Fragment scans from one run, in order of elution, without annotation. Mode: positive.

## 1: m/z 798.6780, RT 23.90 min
146.981	4
184.073	100
185.076	9
264.267	15
593.582	5
739.556	11

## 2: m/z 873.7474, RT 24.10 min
184.155	15
489.301	10
599.728	17
600.519	10
633.854	15
635.558	77
690.397	100
691.700	14
705.645	15
722.336	9
814.753	42
815.789	36
837.962	41
838.925	19
844.015	12
854.979	12
855.940	36
856.813	23

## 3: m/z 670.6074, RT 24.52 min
652.694	100

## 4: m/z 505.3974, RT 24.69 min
447.271	5
487.541	11
488.534	10
496.882	100
497.528	24

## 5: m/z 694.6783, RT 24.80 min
311.383	4
351.088	6
366.379	4
386.904	6
422.822	4
436.409	4
570.740	7
609.953	15
618.764	47
634.286	5
635.825	13
636.698	91
637.948	5
650.406	7
676.715	100
677.587	30
685.903	8

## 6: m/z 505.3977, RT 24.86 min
329.353	5
445.312	8
447.147	8
463.136	5
487.582	13
496.878	100
497.482	30

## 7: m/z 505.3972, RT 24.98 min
356.047	4
447.240	14
487.518	15
488.330	4
496.873	100
497.506	33

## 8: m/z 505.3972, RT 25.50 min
329.345	5
370.805	4
393.178	5
420.320	8
445.363	5
447.525	11
487.494	11
496.911	100
497.546	28

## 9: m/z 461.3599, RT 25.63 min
85.090	41
99.138	51
141.088	84
149.066	16
155.089	55
289.095	100
303.111	91
307.208	42
321.195	37
401.254	5
403.193	6
443.384	5
453.132	12

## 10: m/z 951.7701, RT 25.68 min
184.073	100
209.802	4
486.366	4

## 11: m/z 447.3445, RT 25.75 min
85.110	38
86.094	10
99.058	30
100.126	7
141.055	99
142.073	55
148.988	12
149.973	4
289.110	69
290.169	100
307.138	22
308.213	34

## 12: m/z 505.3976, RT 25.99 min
370.730	6
447.196	9
463.108	6
487.381	4
488.383	6
496.852	100
497.461	28

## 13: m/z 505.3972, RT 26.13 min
447.226	6
487.483	7
488.354	5
497.012	100

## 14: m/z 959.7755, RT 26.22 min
874.795	43
899.819	100
900.862	13
901.829	57

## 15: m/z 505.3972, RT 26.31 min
487.454	10
497.016	100

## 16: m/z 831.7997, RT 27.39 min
523.497	8
524.481	24
525.489	25
570.610	27
571.606	88
572.541	100
814.778	8

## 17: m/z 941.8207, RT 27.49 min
530.501	3
575.840	5
593.738	4
601.686	30
617.739	4
618.690	9
628.541	4
640.576	4
641.745	7
642.639	5
648.351	4
653.620	4
880.853	9
882.256	4
885.278	5
923.972	65
924.867	29
941.811	100

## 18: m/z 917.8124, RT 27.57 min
428.075	17
577.614	7
579.590	10
591.824	10
601.581	24
611.619	8
613.626	89
614.628	18
618.487	7
635.607	58
636.740	11
647.666	100
648.670	12
661.590	24
857.810	19
898.995	9
900.029	63
901.008	10

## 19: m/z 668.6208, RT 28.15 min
369.337	45
370.351	100
371.355	66
651.698	9

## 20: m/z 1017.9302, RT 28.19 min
369.365	100
493.534	7
565.541	6
647.658	24
649.693	55

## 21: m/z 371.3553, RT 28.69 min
135.179	28
147.119	28
149.123	28
161.155	36
162.122	31
203.188	28
204.250	35
215.175	30
216.203	44
230.214	38
234.251	33
243.226	47
244.215	100
258.231	58
259.241	35
260.249	68
274.268	51
288.277	54

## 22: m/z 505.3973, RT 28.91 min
121.109	5
447.233	7
463.242	4
487.304	12
488.458	4
496.924	100
497.568	25

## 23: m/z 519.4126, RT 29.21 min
357.368	9
384.323	12
393.034	10
401.216	17
403.251	10
421.175	8
437.210	8
443.390	11
448.428	10
451.173	21
459.365	7
461.320	60
462.152	10
477.198	60
478.150	8
501.433	100
502.520	12
510.925	10

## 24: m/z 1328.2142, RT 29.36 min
307.374	12
632.296	15
675.720	100
979.850	16
987.419	16
1001.877	16
1070.823	13
1120.531	18
1143.845	12
1182.897	25
1212.701	11
1243.079	37
1278.285	22
1282.184	11
1298.269	54
1302.046	14
1309.760	11
1310.393	46

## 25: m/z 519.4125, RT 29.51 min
280.323	35
281.209	19
333.327	24
355.398	23
393.242	40
400.705	24
431.339	29
434.076	48
435.025	20
437.049	28
451.234	32
459.262	71
461.182	99
477.050	100
478.166	37
483.424	20
500.483	21
501.513	54

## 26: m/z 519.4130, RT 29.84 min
171.132	14
280.232	34
343.135	34
350.040	18
357.249	18
401.084	20
407.205	18
434.225	15
435.120	29
437.108	33
451.256	35
459.294	20
461.144	71
477.190	75
483.220	17
501.462	100
502.443	46
503.226	19

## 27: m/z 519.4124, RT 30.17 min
281.232	15
362.709	10
366.262	14
369.137	22
403.043	16
429.377	10
434.087	11
437.207	16
451.020	22
453.300	10
459.169	40
461.133	52
477.081	100
478.153	10
484.448	11
501.544	80
502.438	13
511.339	10

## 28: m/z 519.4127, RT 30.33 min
280.232	19
281.195	25
341.314	24
357.235	19
392.838	28
401.116	31
434.414	24
437.353	63
451.032	43
452.005	18
459.182	36
460.518	40
461.256	51
477.164	90
483.438	31
501.396	100
502.296	25
513.432	18

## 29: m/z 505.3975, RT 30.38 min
265.234	5
437.257	8
445.318	7
447.270	9
463.089	7
487.429	6
496.885	100
497.518	26

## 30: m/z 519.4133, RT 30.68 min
280.143	25
281.236	30
355.932	21
357.101	24
407.250	17
413.164	20
434.306	32
435.296	15
437.260	43
438.217	16
451.234	94
459.123	26
461.225	72
477.110	100
501.513	72
502.411	14
503.264	21
511.560	14

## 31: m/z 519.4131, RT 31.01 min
311.693	12
317.207	11
333.307	12
371.214	11
392.735	19
400.086	13
434.120	31
437.360	44
438.140	17
446.928	23
451.239	93
459.264	49
461.350	41
477.234	100
478.121	15
501.533	76
502.504	11
511.150	21

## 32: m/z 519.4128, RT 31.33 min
280.284	15
281.312	27
355.158	19
357.086	16
369.112	20
384.356	20
412.918	13
422.059	14
434.027	16
437.180	66
451.245	100
452.096	19
459.195	14
460.356	18
461.080	33
476.987	49
501.460	64
502.342	28

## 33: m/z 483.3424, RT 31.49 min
170.938	1
329.151	7
330.244	1
343.124	6
344.106	1
357.248	1
396.754	1
398.045	1
401.155	3
415.052	4
416.188	1
423.271	1
424.239	2
425.181	3
465.323	2
466.338	1
474.885	11
483.340	100

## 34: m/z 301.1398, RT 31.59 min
172.046	3
174.928	3
185.187	4
189.129	9
216.079	7
219.009	15
227.062	6
241.199	17
243.171	3
245.160	29
255.209	10
257.262	3
259.267	3
265.190	6
282.236	5
283.221	28
284.191	13
301.137	100

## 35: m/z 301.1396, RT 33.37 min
129.012	12
165.126	21
171.027	12
189.084	9
216.165	10
219.117	41
231.258	8
233.294	5
241.139	24
242.183	11
242.939	8
245.044	100
255.040	14
257.165	16
265.258	14
273.180	7
283.217	73
284.257	34

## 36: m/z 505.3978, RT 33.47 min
329.338	4
361.313	5
406.492	4
420.278	6
423.241	7
437.275	10
445.145	6
447.236	12
463.230	7
488.487	7
496.908	100
497.573	23

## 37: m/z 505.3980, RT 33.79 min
437.198	10
445.244	7
447.245	11
487.418	7
488.404	6
489.073	6
496.907	100
497.524	25

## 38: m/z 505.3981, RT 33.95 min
355.214	8
420.185	4
423.112	6
437.061	5
445.148	5
447.052	14
487.262	6
496.822	100
497.441	22

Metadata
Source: Homo sapiens
Acquired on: LTQ Velos ETD
Study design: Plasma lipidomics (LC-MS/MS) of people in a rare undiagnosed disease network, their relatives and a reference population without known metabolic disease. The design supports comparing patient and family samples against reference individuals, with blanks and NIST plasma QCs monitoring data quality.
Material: blood plasma
Clinical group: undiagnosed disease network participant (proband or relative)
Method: LC-MS/MS lipidomics positive mode
Dataset: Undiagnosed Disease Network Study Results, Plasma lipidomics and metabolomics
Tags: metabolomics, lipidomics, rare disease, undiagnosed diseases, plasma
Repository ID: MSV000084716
